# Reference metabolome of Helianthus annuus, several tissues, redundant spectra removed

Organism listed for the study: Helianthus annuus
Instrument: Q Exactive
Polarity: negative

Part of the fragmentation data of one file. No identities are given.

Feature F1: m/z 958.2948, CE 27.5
[79.957 266] [135.045 32] [163.040 440] [164.043 14] [178.063 487] [179.067 21] [193.087 415] [194.090 21] [273.044 999] [274.047 46]

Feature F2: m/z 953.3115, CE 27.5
[79.957 331] [95.952 93] [96.960 650] [110.976 43] [137.024 16] [149.999 12] [259.028 18] [424.083 40] [439.107 999] [440.110 97]

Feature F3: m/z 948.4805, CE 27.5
[78.959 511] [88.988 999] [93.035 369] [209.118 450] [255.233 865] [277.217 639] [286.901 395] [289.182 439] [545.509 361] [933.658 390]

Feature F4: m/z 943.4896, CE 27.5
[122.037 407] [149.061 54] [151.076 27] [191.108 45] [265.144 79] [266.152 98] [267.160 999] [268.163 63] [351.217 110] [429.213 268]

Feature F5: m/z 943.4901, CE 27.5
[122.037 406] [149.061 61] [191.108 57] [265.144 54] [266.152 99] [267.160 999] [268.163 72] [351.217 101] [429.213 309] [430.216 35]

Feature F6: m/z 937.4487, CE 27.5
[79.957 63] [95.952 74] [96.960 999] [161.024 96] [179.035 176] [194.058 191] [209.082 144] [275.023 69] [485.112 711] [486.116 72]

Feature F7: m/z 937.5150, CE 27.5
[301.217 999] [302.220 74] [937.511 14]

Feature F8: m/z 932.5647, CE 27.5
[78.959 44] [99.045 250] [277.217 170] [315.196 490] [316.200 43] [317.211 31] [415.249 999] [416.252 107] [502.294 268] [503.295 22]

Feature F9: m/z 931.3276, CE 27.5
[79.957 81] [96.960 999] [122.976 60] [146.037 215] [161.061 74] [164.048 146] [179.071 156] [275.023 114] [455.102 942] [456.105 107]

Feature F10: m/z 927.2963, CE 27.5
[79.957 83] [95.952 52] [96.960 999] [146.037 217] [161.061 64] [164.048 156] [179.071 144] [275.023 98] [455.102 865] [456.105 79]

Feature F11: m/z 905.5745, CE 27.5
[75.009 60] [78.959 235] [80.965 19] [152.996 379] [171.006 82] [227.033 28] [245.043 340] [253.217 148] [481.257 999] [482.260 106]

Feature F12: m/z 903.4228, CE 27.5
[122.037 499] [176.085 144] [191.108 113] [265.145 172] [266.151 174] [267.160 999] [471.223 439] [513.271 134] [514.274 157] [515.277 107]

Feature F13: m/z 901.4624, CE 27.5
[71.014 89] [79.957 435] [80.965 999] [94.981 190] [134.976 87] [164.986 154] [225.007 256] [731.368 755] [732.373 116] [901.463 314]

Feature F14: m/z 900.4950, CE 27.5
[78.919 999] [79.957 262] [80.917 714] [80.965 751] [96.961 287] [301.217 388] [344.313 323] [447.082 297] [452.083 289] [806.399 293]

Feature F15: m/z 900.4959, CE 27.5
[62.985 378] [79.957 553] [80.965 999] [112.985 381] [122.905 262] [194.205 349] [225.007 368] [731.367 602]

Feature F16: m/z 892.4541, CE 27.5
[62.985 464] [71.002 587] [152.996 626] [171.102 789] [172.106 410] [277.216 999] [278.222 514] [473.320 435] [595.754 409] [689.367 403]

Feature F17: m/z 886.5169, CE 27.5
[61.988 999] [80.965 21]

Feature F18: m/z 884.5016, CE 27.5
[61.988 999] [71.014 10] [80.965 31] [209.118 20] [277.217 18]

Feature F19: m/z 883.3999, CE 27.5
[79.957 262] [135.045 35] [163.040 440] [164.043 19] [178.063 488] [179.067 21] [193.087 434] [194.090 24] [273.044 999] [274.047 56]

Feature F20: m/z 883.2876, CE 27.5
[79.957 24] [135.045 110] [163.040 731] [164.043 35] [178.063 623] [179.067 29] [193.087 999] [194.090 58] [273.044 102]

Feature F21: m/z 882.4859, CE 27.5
[61.988 999] [80.965 13]

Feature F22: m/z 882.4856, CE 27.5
[61.988 999] [277.218 14] [327.219 10]

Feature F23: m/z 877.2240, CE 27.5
[79.957 262] [102.986 50] [135.045 37] [163.040 459] [178.063 495] [179.067 30] [193.087 464] [194.090 25] [273.044 999] [274.047 69]

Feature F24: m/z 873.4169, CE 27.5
[79.957 22] [96.960 160] [164.048 943] [165.051 41] [179.071 984] [180.075 51] [241.002 176] [341.124 50] [421.081 999] [422.084 80]

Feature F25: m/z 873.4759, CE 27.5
[61.988 424] [209.118 629] [227.129 178] [235.083 111] [253.093 89] [277.217 999] [278.220 133] [301.216 106] [513.308 89] [873.482 137]

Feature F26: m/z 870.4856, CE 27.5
[102.056 398] [128.035 315] [146.046 999] [147.050 21]

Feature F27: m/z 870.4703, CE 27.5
[61.988 999]

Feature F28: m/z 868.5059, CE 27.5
[61.988 999] [80.965 13] [211.134 20] [277.218 15] [397.135 11]

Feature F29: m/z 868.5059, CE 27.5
[61.988 999]

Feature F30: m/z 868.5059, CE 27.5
[61.988 999] [80.965 12]

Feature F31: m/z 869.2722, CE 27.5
[135.045 18] [137.024 13] [163.040 143] [164.048 954] [165.051 49] [178.064 100] [179.071 999] [180.075 52] [193.087 137] [383.135 136]

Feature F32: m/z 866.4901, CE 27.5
[61.988 999] [80.965 36] [866.500 11]

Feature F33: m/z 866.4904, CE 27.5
[61.988 999]

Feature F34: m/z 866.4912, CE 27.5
[61.988 999] [80.965 38] [225.007 10] [866.501 40]

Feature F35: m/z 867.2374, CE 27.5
[79.957 226] [80.965 54] [93.035 65] [164.048 838] [179.071 642] [180.074 52] [191.056 84] [259.028 999] [260.032 65] [449.144 59]

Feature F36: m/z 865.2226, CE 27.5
[79.957 188] [80.965 62] [96.960 49] [164.048 781] [165.051 38] [179.071 643] [180.074 32] [259.028 999] [260.031 69] [437.091 23]

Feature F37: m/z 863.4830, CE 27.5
[71.014 111] [78.986 70] [79.957 182] [80.965 928] [94.981 220] [148.991 72] [152.986 72] [164.986 161] [225.007 255] [863.482 999]

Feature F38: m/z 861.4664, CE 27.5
[61.988 118] [71.014 104] [79.957 235] [80.965 999] [94.981 242] [148.991 101] [152.986 86] [164.987 124] [225.007 161] [861.468 942]

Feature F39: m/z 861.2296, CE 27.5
[79.957 319] [96.960 116] [98.956 33] [102.986 46] [135.045 38] [163.040 500] [178.063 528] [193.087 457] [273.044 999] [274.047 63]

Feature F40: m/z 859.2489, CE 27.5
[79.957 131] [96.960 999] [163.040 91] [178.063 94] [193.087 88] [273.044 166] [326.080 38] [341.103 42] [356.126 62] [859.248 245]

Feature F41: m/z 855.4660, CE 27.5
[61.988 441] [125.080 116] [237.149 536] [277.216 999] [305.177 187] [855.462 391]

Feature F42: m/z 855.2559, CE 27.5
[137.025 10] [163.040 35] [164.048 994] [165.051 47] [178.063 13] [179.071 999] [180.075 51] [273.043 15] [383.134 136] [384.138 12]

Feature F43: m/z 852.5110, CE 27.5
[61.988 999]

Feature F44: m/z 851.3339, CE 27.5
[59.014 49] [148.053 171] [180.043 160] [191.056 19] [203.108 999] [204.111 66]

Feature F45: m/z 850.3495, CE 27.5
[61.988 999]

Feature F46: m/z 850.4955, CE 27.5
[61.988 999]

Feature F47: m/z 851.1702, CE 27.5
[79.957 301] [135.045 54] [163.040 492] [178.063 512] [179.067 25] [191.056 107] [193.087 474] [194.090 23] [273.044 999] [274.047 67]

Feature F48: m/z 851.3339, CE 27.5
[59.014 49] [148.053 171] [180.043 160] [191.056 19] [203.108 999] [204.111 66]

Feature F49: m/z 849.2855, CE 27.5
[59.014 107] [79.957 91] [163.040 53] [164.048 947] [165.053 60] [179.071 687] [191.056 56] [401.181 57] [421.081 999] [422.085 122]

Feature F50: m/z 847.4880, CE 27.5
[71.014 99] [78.986 81] [79.957 212] [80.965 999] [94.981 211] [148.991 83] [152.986 77] [164.986 138] [225.007 221] [847.487 980]

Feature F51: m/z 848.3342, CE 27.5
[61.988 999] [69.185 11]

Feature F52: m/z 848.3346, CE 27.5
[61.988 999] [99.045 29]

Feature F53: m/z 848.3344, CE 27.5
[61.988 999] [99.045 15]

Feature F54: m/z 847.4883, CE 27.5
[61.988 67] [71.014 86] [78.986 69] [79.957 304] [80.965 999] [94.981 231] [152.986 71] [164.986 140] [225.007 216] [847.487 944]

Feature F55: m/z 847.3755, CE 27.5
[61.988 999] [80.965 41] [99.045 505] [123.045 24] [161.097 24] [185.098 32] [203.108 99] [247.098 157] [265.108 32] [277.108 54]

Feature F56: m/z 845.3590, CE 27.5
[61.988 220] [99.045 999] [159.082 53] [203.108 116] [231.102 79] [245.081 81] [247.097 224] [257.082 53] [275.092 77] [277.108 76]

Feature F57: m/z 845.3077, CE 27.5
[59.014 183] [71.014 28] [101.024 25] [164.048 999] [165.051 54] [179.071 997] [180.075 59] [331.176 31] [373.186 33] [383.134 158]

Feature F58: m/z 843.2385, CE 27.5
[79.957 561] [95.952 198] [96.960 999] [122.976 159] [146.037 142] [164.048 114] [179.071 81] [455.102 64] [663.161 58] [843.238 423]

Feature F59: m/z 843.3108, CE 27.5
[79.957 491] [80.965 52] [95.952 179] [96.960 999] [122.976 146] [146.037 165] [164.048 109] [179.072 103] [455.102 243] [663.155 62]

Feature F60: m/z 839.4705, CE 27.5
[61.988 999] [78.959 270] [80.965 329] [274.995 135] [277.217 361] [278.220 154] [289.181 177] [301.217 158] [710.539 136] [839.463 362]

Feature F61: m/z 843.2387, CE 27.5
[59.014 80] [79.957 631] [95.952 252] [96.960 999] [122.976 184] [146.037 200] [164.048 114] [179.035 90] [179.071 81] [843.239 514]

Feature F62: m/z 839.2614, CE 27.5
[59.014 544] [148.053 613] [163.040 39] [163.076 616] [164.048 962] [165.051 46] [179.071 999] [180.075 43] [203.056 35] [383.135 121]

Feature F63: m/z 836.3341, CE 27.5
[61.988 999]

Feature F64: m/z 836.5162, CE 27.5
[61.988 999]

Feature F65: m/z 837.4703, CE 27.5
[61.988 24] [68.996 11] [78.959 15] [80.965 23] [99.045 16] [277.217 23] [299.200 17] [399.254 999] [400.257 121] [837.471 304]

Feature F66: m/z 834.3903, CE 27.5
[61.988 999]

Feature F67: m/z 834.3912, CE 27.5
[61.988 999]

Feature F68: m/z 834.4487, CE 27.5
[59.014 11] [61.988 999] [191.056 12]

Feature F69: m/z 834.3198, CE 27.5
[61.988 999] [80.965 16]

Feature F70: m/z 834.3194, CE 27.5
[61.988 999] [99.045 23]

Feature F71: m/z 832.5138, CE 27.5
[59.014 25] [61.988 131] [78.959 17] [277.217 151] [315.196 999] [315.255 35] [316.199 91] [502.294 136] [503.296 21] [832.503 20]

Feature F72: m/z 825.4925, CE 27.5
[61.988 999] [125.830 259] [190.012 267] [277.217 734] [293.214 392]

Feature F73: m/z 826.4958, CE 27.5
[61.988 208] [102.056 693] [209.118 782] [210.122 49] [227.129 156] [235.082 73] [253.093 92] [277.217 999] [278.220 98] [782.472 41]

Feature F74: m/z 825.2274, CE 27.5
[59.014 13] [79.957 76] [96.960 999] [181.051 20] [191.056 24] [311.056 17] [326.079 48] [341.103 48] [356.126 79] [825.228 229]

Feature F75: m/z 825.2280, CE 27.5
[79.957 67] [96.960 999] [181.050 20] [249.149 23] [311.056 13] [326.080 43] [341.103 48] [356.126 87] [663.177 12] [825.228 258]

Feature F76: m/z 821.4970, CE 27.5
[61.988 31] [78.959 10] [80.965 12] [99.045 29] [277.216 30] [299.201 29] [325.202 13] [399.254 929] [400.257 137] [821.497 999]

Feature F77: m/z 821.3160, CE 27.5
[61.988 547] [99.045 999] [203.108 78] [213.092 75] [231.102 137] [245.082 130] [247.097 154] [257.082 92] [275.092 215] [277.108 100]

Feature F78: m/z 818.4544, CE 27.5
[61.988 999] [80.965 24]

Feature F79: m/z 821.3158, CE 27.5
[61.988 999] [99.045 576] [203.108 43] [213.092 47] [231.103 71] [245.082 68] [247.098 109] [275.093 91] [277.108 47] [475.198 44]

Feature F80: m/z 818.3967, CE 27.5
[61.988 999]

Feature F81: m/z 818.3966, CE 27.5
[61.988 999]

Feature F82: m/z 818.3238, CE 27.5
[61.988 999] [80.965 11]

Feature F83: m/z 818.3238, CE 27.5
[61.988 999] [99.045 14]

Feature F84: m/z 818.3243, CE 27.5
[59.014 15] [61.988 999] [99.045 10]

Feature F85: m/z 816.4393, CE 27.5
[61.988 999] [78.959 10] [80.965 30]

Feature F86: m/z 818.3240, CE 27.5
[61.988 999] [99.045 12]

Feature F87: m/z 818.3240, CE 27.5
[61.988 999]

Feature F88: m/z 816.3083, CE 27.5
[61.988 999] [71.014 11] [79.957 14] [80.965 59] [94.981 14] [99.045 16] [209.118 23] [225.008 12]

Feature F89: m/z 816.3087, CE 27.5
[59.014 16] [61.988 999] [80.965 20] [99.045 10]

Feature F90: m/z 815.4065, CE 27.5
[59.014 28] [122.037 446] [149.061 60] [191.056 57] [191.108 50] [265.144 45] [266.152 89] [267.160 999] [268.164 89] [429.213 176]

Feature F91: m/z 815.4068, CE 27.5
[122.037 428] [149.061 60] [151.077 28] [191.056 59] [191.108 45] [265.144 39] [266.152 96] [267.160 999] [268.163 78] [429.213 182]

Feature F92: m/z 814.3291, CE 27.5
[61.988 999] [80.965 29] [99.045 18]

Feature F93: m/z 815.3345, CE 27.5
[59.014 112] [73.029 25] [101.024 26] [319.228 33] [463.270 164] [464.274 25] [481.281 286] [482.284 43] [523.291 999] [524.294 192]

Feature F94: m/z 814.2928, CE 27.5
[61.988 999]

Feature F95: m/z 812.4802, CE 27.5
[61.988 83] [88.040 999] [209.118 970] [210.121 61] [227.129 152] [235.082 56] [253.093 100] [277.217 762] [278.221 65] [445.208 48]

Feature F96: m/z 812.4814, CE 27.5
[61.988 111] [88.040 999] [209.118 665] [210.122 39] [227.129 131] [235.082 86] [253.093 93] [277.217 953] [278.221 106] [513.306 32]

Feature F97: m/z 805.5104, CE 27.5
[59.014 58] [61.988 186] [80.965 51] [82.954 100] [235.170 495] [253.093 162] [275.201 770] [276.205 90] [293.212 999] [294.216 89]

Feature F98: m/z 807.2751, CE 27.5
[61.988 35] [79.957 312] [135.045 42] [163.040 454] [178.063 515] [179.067 33] [193.087 489] [194.090 30] [273.044 999] [274.047 67]

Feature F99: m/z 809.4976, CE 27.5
[61.988 999] [226.194 277] [277.218 535] [321.765 246] [376.287 237] [484.050 263]

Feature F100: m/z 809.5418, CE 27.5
[59.014 17] [61.988 62] [113.097 15] [134.894 11] [195.139 129] [277.217 158] [278.221 16] [295.228 999] [296.231 108] [637.266 11]

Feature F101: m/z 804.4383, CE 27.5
[61.988 999] [80.965 33]

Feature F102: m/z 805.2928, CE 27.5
[59.014 29] [99.045 71] [148.053 999] [149.056 55] [163.076 971] [164.080 56] [231.102 25] [245.082 45] [257.082 23] [275.092 34]

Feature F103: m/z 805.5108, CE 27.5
[59.014 32] [61.988 36] [71.014 25] [101.024 25] [195.139 88] [223.134 56] [253.093 160] [275.201 63] [293.212 999] [294.215 101]

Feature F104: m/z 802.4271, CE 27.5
[61.988 999]

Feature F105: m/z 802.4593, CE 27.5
[61.988 999] [277.218 12]

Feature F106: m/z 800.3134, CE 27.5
[61.988 999] [99.045 11]

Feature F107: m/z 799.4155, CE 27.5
[61.988 406] [79.957 168] [80.965 999] [94.981 231] [164.986 191] [225.007 282] [399.254 420] [709.384 187] [781.404 295] [799.415 695]

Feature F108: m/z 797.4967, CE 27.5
[61.988 159] [78.959 150] [80.965 103] [225.113 25] [241.012 53] [255.233 37] [387.254 999] [388.257 146] [779.384 40] [797.505 949]

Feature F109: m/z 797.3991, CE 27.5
[79.957 266] [135.045 31] [163.040 405] [164.043 24] [178.063 451] [179.067 29] [191.056 38] [193.087 420] [273.044 999] [274.047 68]

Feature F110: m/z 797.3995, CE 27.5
[79.957 275] [163.040 420] [178.063 481] [179.067 38] [191.056 187] [193.087 446] [273.044 999] [274.047 93] [275.041 44] [431.077 54]

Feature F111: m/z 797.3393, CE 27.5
[61.988 110] [99.045 999] [100.049 30] [159.082 14] [213.092 17] [231.102 48] [245.082 31] [257.081 19] [275.093 33] [475.198 54]

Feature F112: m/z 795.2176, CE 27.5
[59.014 22] [79.957 77] [96.960 999] [151.040 23] [191.056 11] [296.069 23] [311.093 39] [326.116 46] [633.165 23] [795.217 240]

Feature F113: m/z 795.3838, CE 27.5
[79.957 271] [135.045 35] [163.040 445] [164.043 21] [178.063 482] [179.067 28] [193.087 470] [194.090 28] [273.044 999] [274.047 67]

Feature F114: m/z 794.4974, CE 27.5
[59.014 326] [61.988 191] [78.959 173] [205.160 151] [233.191 84] [277.181 999] [277.217 619] [278.184 104] [502.294 908] [503.297 146]

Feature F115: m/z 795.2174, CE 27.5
[59.014 17] [79.957 75] [96.960 999] [110.976 11] [151.040 23] [296.069 16] [311.093 42] [326.115 48] [633.164 26] [795.217 266]

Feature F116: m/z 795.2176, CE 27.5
[59.014 22] [79.957 77] [96.960 999] [151.040 23] [191.056 11] [296.069 23] [311.093 39] [326.116 46] [633.165 23] [795.217 240]

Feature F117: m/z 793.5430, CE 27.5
[61.988 999] [79.957 22] [80.965 28] [94.981 13] [122.976 61] [152.987 10]

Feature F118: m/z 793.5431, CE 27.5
[61.988 999] [80.965 10] [122.976 22]
